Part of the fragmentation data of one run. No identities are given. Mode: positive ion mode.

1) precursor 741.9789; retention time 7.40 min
mz, abundance
89.061, 41
95.048, 49
133.087, 86
137.061, 34
155.071, 53
164.119, 39
165.126, 38
171.099, 41
175.099, 78
177.112, 46
179.100, 40
199.095, 76
217.108, 78
243.128, 96
251.208, 34
261.134, 48
267.272, 47
283.262, 275
287.704, 35
306.162, 54
311.178, 40
311.295, 1000
312.298, 205
313.273, 50
313.301, 51
327.201, 41
333.177, 42
349.182, 71
393.208, 86
425.303, 38
437.231, 88
477.216, 40
515.331, 36
527.395, 34
738.450, 58
739.496, 82

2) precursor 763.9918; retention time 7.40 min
mz, abundance
87.043, 45
89.058, 52
95.086, 42
123.087, 32
127.112, 31
131.070, 36
133.087, 109
162.110, 36
173.073, 37
177.109, 44
199.098, 32
217.106, 37
239.153, 36
241.159, 37
261.127, 34
267.117, 32
267.268, 45
275.203, 55
283.263, 131
284.269, 122
285.270, 32
287.149, 36
311.294, 1000
312.299, 232
314.167, 38
333.161, 42
375.202, 33
437.236, 40
438.235, 37
445.289, 36
571.408, 39
703.488, 31
760.501, 90
761.453, 44
761.506, 79
762.455, 35

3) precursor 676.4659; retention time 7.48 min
mz, abundance
89.059, 86
90.065, 61
113.065, 50
123.977, 48
132.088, 61
163.110, 51
165.090, 68
173.115, 50
177.111, 95
189.116, 64
209.133, 56
217.109, 67
227.127, 76
230.118, 89
268.175, 51
283.268, 88
284.267, 77
285.267, 64
311.294, 352
312.297, 91
325.309, 56
327.226, 71
357.210, 56
361.224, 59
393.264, 50
437.340, 54
443.297, 50
475.341, 51
489.309, 50
523.261, 50
573.262, 56
614.018, 50
673.377, 51
673.432, 76
674.462, 70
676.469, 1000

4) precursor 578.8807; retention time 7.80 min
mz, abundance
81.069, 46
87.044, 83
95.087, 43
111.108, 59
121.098, 48
123.041, 42
125.057, 69
133.089, 44
135.078, 44
139.112, 42
154.095, 44
155.077, 43
171.113, 47
173.078, 42
191.189, 55
195.119, 43
205.893, 57
219.124, 43
223.160, 44
274.150, 44
283.262, 48
311.294, 1000
312.297, 205
313.298, 49
321.164, 60
433.331, 52
436.385, 59
521.781, 57
533.381, 44
535.397, 55
537.350, 78
537.763, 62
555.361, 49
576.391, 127
576.435, 68
577.311, 43

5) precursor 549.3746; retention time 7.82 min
mz, abundance
99.044, 42
101.094, 42
109.103, 44
125.093, 61
135.115, 39
173.115, 41
175.109, 53
179.031, 44
181.134, 45
188.112, 41
191.090, 42
199.144, 49
212.097, 44
213.160, 49
217.127, 44
221.157, 50
223.094, 54
225.074, 48
231.062, 44
235.095, 84
235.142, 44
271.164, 41
291.177, 41
295.207, 45
302.156, 52
311.292, 240
312.295, 41
315.199, 41
323.150, 48
349.264, 67
447.353, 41
493.322, 46
546.340, 39
546.392, 44
547.365, 131
549.376, 1000

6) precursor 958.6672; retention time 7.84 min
mz, abundance
133.086, 60
155.070, 27
177.111, 31
311.295, 1000
312.298, 210
941.643, 39
958.667, 118

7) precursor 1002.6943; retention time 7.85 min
mz, abundance
99.042, 23
133.085, 49
151.106, 24
155.071, 40
177.114, 26
262.138, 26
287.150, 30
311.294, 1000
312.296, 252
313.298, 36
340.397, 31
341.405, 21
985.666, 40
1002.686, 106

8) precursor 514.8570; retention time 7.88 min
mz, abundance
89.061, 96
95.086, 50
96.089, 35
97.068, 30
117.089, 30
121.103, 36
123.123, 40
133.086, 96
134.093, 29
137.097, 35
139.115, 31
141.089, 29
147.113, 30
151.118, 31
153.128, 32
175.143, 30
177.112, 49
185.116, 30
189.118, 35
203.130, 38
209.114, 30
241.134, 56
242.141, 54
271.200, 30
311.294, 1000
312.298, 236
313.298, 44
321.238, 32
401.226, 30
417.145, 32
421.240, 45
422.236, 30
475.314, 40
513.348, 32

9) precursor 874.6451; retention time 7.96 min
mz, abundance
89.060, 35
125.096, 21
133.086, 48
177.114, 61
195.123, 22
213.134, 21
221.136, 31
245.224, 22
311.294, 1000
311.828, 20
312.254, 22
312.297, 297
313.297, 27
340.394, 38
355.318, 23
421.269, 21
505.348, 39
517.364, 23
871.494, 22
871.552, 43
871.610, 20
872.552, 35
872.607, 33
874.655, 70

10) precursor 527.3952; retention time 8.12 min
mz, abundance
95.088, 39
96.053, 52
97.067, 48
99.048, 43
107.085, 60
109.066, 94
109.101, 37
113.060, 39
117.070, 67
119.086, 41
121.069, 48
121.106, 38
123.077, 39
135.120, 79
145.101, 68
149.060, 39
155.069, 44
157.099, 52
159.119, 41
162.087, 55
163.112, 97
167.088, 44
179.109, 50
181.089, 38
191.105, 43
195.101, 67
245.143, 64
267.114, 41
312.296, 42
333.245, 47
353.306, 60
410.358, 41
473.280, 44
492.379, 44
524.401, 42
527.394, 1000

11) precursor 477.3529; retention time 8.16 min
mz, abundance
119.089, 56
127.110, 50
135.078, 58
151.113, 43
153.055, 95
154.058, 55
163.147, 51
177.088, 68
219.101, 56
221.110, 40
257.227, 50
311.310, 68
326.304, 53
365.184, 78
392.305, 53
461.332, 45
475.299, 40
475.330, 111
477.352, 1000

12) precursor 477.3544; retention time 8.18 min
mz, abundance
85.101, 48
95.048, 53
97.066, 45
107.041, 51
119.082, 66
131.089, 50
137.132, 45
139.078, 57
153.056, 50
161.096, 35
163.118, 44
177.083, 57
183.061, 47
193.080, 34
201.092, 45
209.115, 51
215.167, 41
221.115, 76
222.782, 50
251.047, 63
269.138, 57
276.132, 45
289.297, 45
315.195, 56
333.204, 60
363.171, 54
417.362, 32
419.226, 53
441.349, 44
470.218, 47
475.334, 42
477.356, 1000

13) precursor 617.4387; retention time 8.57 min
mz, abundance
95.085, 83
109.066, 79
133.103, 74
135.118, 100
151.062, 70
159.118, 70
197.072, 68
204.094, 74
207.170, 72
209.115, 78
215.177, 113
227.126, 83
233.115, 96
245.120, 104
256.248, 70
261.146, 161
289.154, 74
291.160, 72
291.196, 85
318.176, 68
319.155, 70
319.186, 72
333.126, 136
333.168, 671
335.180, 100
359.183, 72
359.220, 93
361.199, 393
361.309, 70
405.342, 100
412.365, 146
477.356, 98
502.391, 72
602.482, 72
615.424, 548
617.437, 1000

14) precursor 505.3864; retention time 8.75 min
mz, abundance
97.066, 21
111.080, 23
113.060, 22
121.100, 22
131.090, 21
135.080, 22
135.115, 19
149.094, 15
163.105, 28
163.146, 27
183.139, 33
205.123, 22
233.153, 19
235.093, 24
245.072, 22
245.147, 21
263.161, 21
279.162, 21
311.295, 15
343.261, 14
349.223, 23
424.101, 25
457.271, 15
503.261, 28
503.330, 22
503.375, 16
505.386, 1000

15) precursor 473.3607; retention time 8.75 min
mz, abundance
80.951, 61
93.069, 145
95.083, 145
105.069, 59
109.027, 70
109.083, 62
111.084, 84
135.080, 66
174.133, 64
180.107, 62
191.105, 590
192.108, 172
213.166, 66
217.123, 61
218.117, 59
219.136, 78
223.095, 64
231.171, 72
379.327, 66
385.226, 61
417.334, 78
471.348, 45
473.361, 1000

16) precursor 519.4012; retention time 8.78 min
mz, abundance
106.043, 41
109.097, 44
121.072, 42
121.100, 44
131.089, 41
135.120, 54
142.054, 42
147.123, 41
149.152, 43
151.075, 37
161.095, 44
169.046, 42
177.123, 39
181.086, 54
189.093, 39
191.068, 42
203.190, 43
209.113, 37
217.121, 61
219.102, 67
233.115, 153
234.118, 75
235.092, 43
235.131, 1000
236.134, 205
237.113, 47
237.149, 69
261.146, 51
293.107, 39
441.295, 41
501.110, 48
516.356, 69
516.385, 77
517.389, 127
517.444, 43
519.401, 387

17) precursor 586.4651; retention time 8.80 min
mz, abundance
79.056, 47
93.066, 45
95.052, 63
107.091, 45
109.065, 59
111.081, 167
121.062, 57
125.058, 57
125.095, 76
133.103, 69
135.083, 69
151.111, 43
157.101, 42
165.089, 51
167.107, 106
171.113, 50
177.087, 62
179.105, 68
196.103, 60
221.156, 45
227.128, 51
249.110, 69
249.187, 50
281.268, 43
297.092, 48
303.156, 87
305.173, 143
313.193, 59
315.154, 70
317.172, 1000
318.176, 133
319.184, 44
333.213, 95
549.451, 50
583.432, 69
586.465, 86

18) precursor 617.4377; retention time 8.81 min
mz, abundance
123.081, 12
163.118, 12
165.087, 20
177.091, 18
179.106, 14
181.072, 18
183.100, 14
223.095, 22
233.114, 13
247.124, 15
259.167, 23
261.139, 19
263.168, 19
307.189, 23
315.154, 26
317.175, 17
318.176, 14
331.149, 27
331.182, 32
332.158, 17
333.167, 340
334.169, 30
335.182, 69
345.198, 24
359.195, 15
361.201, 43
363.217, 20
367.185, 12
395.360, 13
413.381, 15
460.347, 13
615.355, 13
615.416, 67
615.450, 47
615.580, 21
617.437, 1000

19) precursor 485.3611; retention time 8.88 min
mz, abundance
93.072, 82
95.087, 68
101.062, 72
105.066, 78
109.097, 68
111.044, 76
123.043, 62
135.083, 58
135.113, 68
147.118, 66
159.114, 60
163.101, 60
164.053, 58
179.106, 60
192.144, 76
195.099, 45
201.048, 80
201.089, 1000
201.219, 74
202.090, 107
205.115, 62
220.107, 68
237.150, 60
253.159, 62
254.296, 52
255.118, 60
282.315, 66
464.476, 60
464.518, 45
482.525, 62
485.359, 791

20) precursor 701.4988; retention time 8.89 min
mz, abundance
94.074, 45
110.071, 46
139.075, 47
169.123, 64
227.131, 44
233.114, 62
235.096, 50
235.179, 48
245.150, 48
261.147, 122
262.156, 58
275.161, 51
289.141, 46
289.181, 52
317.173, 92
319.186, 46
415.107, 44
415.212, 77
416.212, 60
417.226, 965
417.294, 62
418.227, 236
419.238, 88
443.244, 53
443.370, 48
445.257, 44
447.273, 56
545.410, 89
546.416, 91
559.418, 57
687.500, 49
698.485, 58
698.983, 66
699.482, 332
699.632, 45
701.497, 1000

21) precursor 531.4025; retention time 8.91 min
mz, abundance
81.069, 53
105.064, 50
113.063, 50
123.082, 50
131.074, 53
133.107, 78
145.065, 60
191.140, 87
195.139, 35
196.145, 60
201.096, 69
221.115, 55
223.124, 106
231.109, 44
233.116, 1000
234.121, 82
235.130, 172
236.139, 59
245.159, 64
249.146, 188
251.127, 59
269.073, 57
269.253, 76
273.150, 51
311.294, 48
347.198, 59
465.412, 66
529.320, 48
529.388, 184
529.459, 115
531.404, 215

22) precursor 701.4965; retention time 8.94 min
mz, abundance
121.103, 28
195.139, 31
209.119, 28
221.113, 30
235.134, 57
261.147, 185
275.162, 41
277.139, 26
304.158, 29
317.175, 32
319.191, 65
320.198, 28
345.200, 43
355.077, 35
387.175, 28
387.212, 30
401.232, 45
403.249, 31
415.206, 60
416.213, 49
417.176, 39
417.227, 472
418.233, 54
419.239, 97
443.275, 30
445.249, 31
447.281, 35
545.419, 119
546.424, 60
559.434, 61
584.373, 28
587.421, 38
588.435, 29
625.900, 27
699.485, 159
701.497, 1000

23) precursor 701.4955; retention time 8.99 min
mz, abundance
102.075, 29
124.084, 78
125.095, 39
149.080, 30
149.097, 34
151.111, 38
167.106, 42
189.113, 37
193.124, 37
205.128, 29
227.128, 28
233.122, 36
261.145, 57
291.157, 36
317.169, 43
319.146, 31
319.187, 29
345.202, 32
366.300, 34
415.209, 124
416.208, 46
417.226, 513
418.226, 177
419.239, 71
443.241, 45
445.257, 48
445.297, 38
457.382, 30
543.402, 41
617.443, 32
629.471, 37
631.428, 29
698.492, 106
698.982, 127
699.478, 246
701.494, 1000

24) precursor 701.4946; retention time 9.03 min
mz, abundance
124.087, 27
125.097, 23
149.094, 29
151.113, 34
173.080, 24
177.125, 26
207.161, 23
247.133, 27
260.133, 23
299.199, 24
311.302, 24
317.179, 38
319.188, 24
331.203, 26
333.162, 23
343.227, 26
349.167, 23
357.189, 26
379.238, 32
401.229, 23
409.258, 24
415.207, 77
416.215, 89
417.224, 459
418.229, 88
419.235, 118
443.239, 34
445.261, 24
446.265, 40
544.402, 23
643.434, 29
663.506, 24
698.473, 41
698.977, 77
699.482, 224
701.495, 1000

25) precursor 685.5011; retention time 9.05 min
mz, abundance
111.079, 104
133.086, 75
133.104, 83
135.115, 64
141.091, 98
147.116, 51
151.073, 74
165.089, 85
167.110, 68
189.134, 74
205.153, 51
227.129, 52
247.133, 49
261.147, 112
277.211, 49
285.154, 49
339.151, 59
377.226, 72
387.257, 57
399.212, 175
400.216, 115
401.230, 1000
402.229, 353
403.242, 403
404.218, 57
417.223, 98
419.262, 52
428.257, 67
429.256, 201
430.273, 79
431.268, 64
644.425, 70
650.423, 51
682.526, 64
683.484, 291
685.498, 632

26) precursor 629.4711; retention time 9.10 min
mz, abundance
95.084, 37
110.106, 40
119.087, 39
124.090, 36
141.120, 36
149.098, 46
152.122, 35
153.125, 35
154.092, 39
167.105, 37
174.138, 36
179.140, 41
193.121, 41
205.048, 39
246.119, 37
261.144, 102
274.182, 35
299.233, 37
315.153, 40
317.170, 605
318.172, 185
319.184, 60
343.186, 58
345.118, 45
345.203, 1000
346.207, 266
347.182, 62
347.216, 508
348.219, 130
373.230, 57
411.354, 49
412.363, 70
513.359, 37
563.532, 39
627.454, 154
629.469, 436

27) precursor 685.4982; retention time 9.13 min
mz, abundance
141.092, 69
151.116, 91
159.111, 66
165.131, 61
173.098, 80
179.103, 63
183.103, 74
209.123, 64
217.120, 63
221.136, 75
227.127, 71
229.120, 77
233.114, 78
239.085, 77
263.122, 67
299.137, 63
317.173, 64
347.228, 66
359.294, 77
391.243, 78
399.212, 387
400.219, 91
401.230, 803
402.231, 234
403.242, 488
404.244, 176
405.220, 121
427.240, 72
428.247, 75
429.262, 362
430.261, 136
431.278, 180
533.417, 74
543.397, 74
683.484, 693
685.498, 1000

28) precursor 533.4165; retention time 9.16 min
mz, abundance
79.056, 38
101.058, 25
107.085, 39
109.101, 24
119.087, 26
143.069, 27
144.090, 27
145.094, 24
147.113, 17
149.100, 26
154.100, 27
160.123, 24
173.175, 26
192.116, 27
198.026, 29
201.123, 24
201.163, 20
205.132, 29
247.171, 27
262.187, 23
277.179, 24
282.271, 20
333.157, 26
356.397, 32
419.401, 28
447.247, 27
530.359, 24
531.299, 37
531.409, 31
531.666, 24
533.417, 1000

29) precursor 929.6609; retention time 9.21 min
mz, abundance
99.081, 109
115.074, 121
117.089, 103
175.131, 197
186.124, 136
191.101, 88
191.142, 74
195.089, 74
209.119, 90
227.199, 74
233.172, 200
255.235, 131
269.141, 83
291.160, 78
291.218, 100
325.162, 88
363.177, 83
368.424, 105
369.421, 114
391.212, 72
406.962, 76
435.266, 84
545.341, 79
545.399, 122
559.427, 76
603.451, 84
644.376, 90
645.465, 91
647.402, 97
688.512, 78
788.551, 86
795.532, 84
925.630, 155
926.636, 164
927.649, 427
929.661, 1000

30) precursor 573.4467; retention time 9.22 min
mz, abundance
145.102, 21
163.112, 22
259.127, 22
261.146, 1000
262.149, 156
263.154, 25
275.158, 22
279.151, 21
289.177, 60
411.360, 251
412.365, 167
413.368, 27
571.422, 26
573.447, 276

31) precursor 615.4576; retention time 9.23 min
mz, abundance
89.061, 73
118.125, 73
125.099, 88
135.082, 79
153.089, 81
159.115, 73
171.097, 71
224.095, 79
235.130, 83
261.141, 71
267.235, 92
277.137, 102
277.172, 98
291.157, 102
294.246, 71
301.142, 92
303.157, 90
305.170, 187
307.188, 134
315.153, 143
317.173, 1000
318.173, 185
319.178, 79
331.188, 86
331.224, 145
333.204, 360
345.204, 75
359.226, 145
395.375, 73
411.360, 621
412.370, 140
414.371, 86
545.416, 90
612.391, 83
613.438, 147
615.461, 222

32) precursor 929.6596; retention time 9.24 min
mz, abundance
117.091, 131
175.134, 136
186.123, 129
207.101, 96
223.132, 93
227.199, 116
233.175, 80
237.146, 105
247.174, 84
255.232, 118
277.176, 84
283.267, 96
291.158, 95
295.198, 87
319.180, 100
335.217, 85
368.427, 211
379.216, 102
385.235, 89
417.252, 95
419.237, 87
537.328, 111
547.356, 93
563.301, 104
572.367, 91
622.404, 82
645.399, 87
646.402, 100
713.532, 133
815.615, 104
869.619, 96
925.634, 100
926.637, 273
926.681, 146
927.651, 649
929.660, 1000

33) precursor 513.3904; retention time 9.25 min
mz, abundance
107.085, 63
111.042, 69
112.012, 59
121.100, 61
138.064, 65
162.099, 47
183.057, 55
201.089, 957
202.096, 130
217.121, 150
219.091, 61
233.112, 65
253.111, 59
254.283, 93
259.130, 61
259.162, 45
260.171, 110
282.315, 39
283.316, 55
286.312, 106
287.309, 65
441.203, 59
469.345, 61
470.334, 65
492.549, 81
493.547, 39
510.456, 39
510.557, 89
511.562, 94
513.390, 1000

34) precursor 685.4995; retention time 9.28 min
mz, abundance
135.116, 31
153.096, 39
169.121, 31
175.111, 50
181.083, 33
191.145, 31
217.120, 39
235.105, 36
251.182, 31
289.137, 31
297.851, 35
299.158, 31
317.174, 63
319.182, 42
363.231, 31
375.205, 46
376.224, 38
377.223, 49
385.233, 32
397.199, 31
399.210, 238
400.220, 42
401.228, 1000
402.232, 299
403.243, 142
404.246, 91
405.236, 40
429.259, 35
431.270, 35
503.368, 31
527.401, 32
528.418, 37
585.459, 31
650.512, 35
683.484, 183
685.498, 613

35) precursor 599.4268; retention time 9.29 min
mz, abundance
93.068, 23
99.040, 40
105.073, 24
109.102, 23
125.095, 28
133.118, 34
151.112, 55
166.096, 29
167.105, 45
169.160, 25
173.141, 28
175.146, 24
177.091, 24
181.120, 43
204.071, 24
207.175, 28
217.119, 35
217.170, 28
233.118, 31
259.147, 28
272.178, 25
313.175, 24
315.157, 1000
316.161, 216
317.172, 264
318.170, 75
319.186, 218
320.203, 28
343.206, 40
411.347, 24
445.366, 31
508.865, 28
596.478, 24
597.308, 26
597.445, 41
599.427, 387

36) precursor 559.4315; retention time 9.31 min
mz, abundance
97.078, 49
111.082, 50
117.093, 49
119.090, 47
133.103, 36
147.116, 43
165.127, 36
175.113, 49
184.884, 45
194.130, 46
200.175, 47
211.066, 43
219.095, 45
220.106, 46
233.059, 42
233.115, 1000
234.117, 226
247.125, 36
249.133, 69
252.265, 43
255.235, 88
261.146, 56
263.165, 99
264.175, 47
271.065, 46
273.142, 42
277.182, 43
291.186, 43
292.196, 36
305.163, 40
475.313, 47
540.412, 45
556.444, 39
557.423, 59
557.480, 52
559.434, 558

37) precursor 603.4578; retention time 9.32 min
mz, abundance
91.056, 36
131.078, 38
165.090, 56
219.135, 36
227.201, 52
233.152, 34
245.146, 38
249.112, 50
255.229, 48
265.154, 36
285.182, 37
287.197, 41
289.143, 56
289.263, 39
291.164, 55
293.209, 36
305.174, 62
306.172, 41
313.179, 42
315.159, 67
316.160, 54
317.170, 321
318.171, 67
319.187, 1000
320.188, 276
321.196, 55
345.203, 54
347.219, 209
348.222, 113
395.361, 41
445.363, 145
446.368, 58
487.369, 47
600.430, 122
601.437, 204
603.457, 481

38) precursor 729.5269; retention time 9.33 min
mz, abundance
109.064, 50
157.125, 51
166.102, 64
183.096, 67
195.106, 50
207.101, 57
234.169, 56
235.134, 81
259.133, 52
261.148, 170
262.151, 74
275.158, 65
279.195, 51
303.156, 77
311.290, 75
319.187, 60
368.427, 61
412.366, 75
415.212, 158
417.224, 335
418.229, 80
428.233, 65
431.277, 51
443.240, 59
445.258, 140
446.272, 70
447.272, 99
473.289, 96
546.416, 50
573.448, 180
574.453, 60
726.502, 69
726.551, 50
727.515, 269
727.969, 71
729.526, 1000

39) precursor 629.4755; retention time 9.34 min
mz, abundance
152.117, 47
153.093, 43
169.122, 49
179.106, 43
179.133, 47
213.116, 58
233.114, 65
234.128, 49
259.125, 43
285.197, 42
296.194, 42
313.278, 60
315.154, 236
315.198, 45
316.153, 76
317.174, 1000
318.175, 352
319.184, 73
320.178, 45
321.236, 42
333.203, 72
337.281, 45
343.188, 178
345.204, 349
345.235, 124
346.212, 62
346.241, 95
347.220, 333
348.225, 58
359.218, 124
371.225, 47
373.235, 83
375.253, 48
559.431, 71
627.456, 245
629.471, 699

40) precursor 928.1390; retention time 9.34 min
mz, abundance
87.044, 1000
115.075, 225
117.092, 442
147.049, 216
175.133, 385
189.130, 212
191.103, 225
200.125, 212
203.130, 905
207.107, 290
221.143, 203
233.178, 242
261.145, 273
265.152, 364
279.177, 320
283.268, 242
319.185, 225
335.224, 199
350.207, 208
407.223, 225
417.214, 208
419.276, 208
429.269, 277
475.287, 307
545.419, 264
587.403, 216
627.442, 264
649.409, 247
687.518, 229
711.514, 273
713.533, 303
765.483, 229
811.566, 199
924.624, 216
925.643, 931
928.139, 338

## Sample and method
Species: Homo sapiens
Mass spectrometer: maXis
Side: Right
Method: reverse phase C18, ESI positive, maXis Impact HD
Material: face skin swab
Extract: methanol 100%
Time: lab visit
Treatment: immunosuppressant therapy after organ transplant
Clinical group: transplant recipients, chronic illness
Title: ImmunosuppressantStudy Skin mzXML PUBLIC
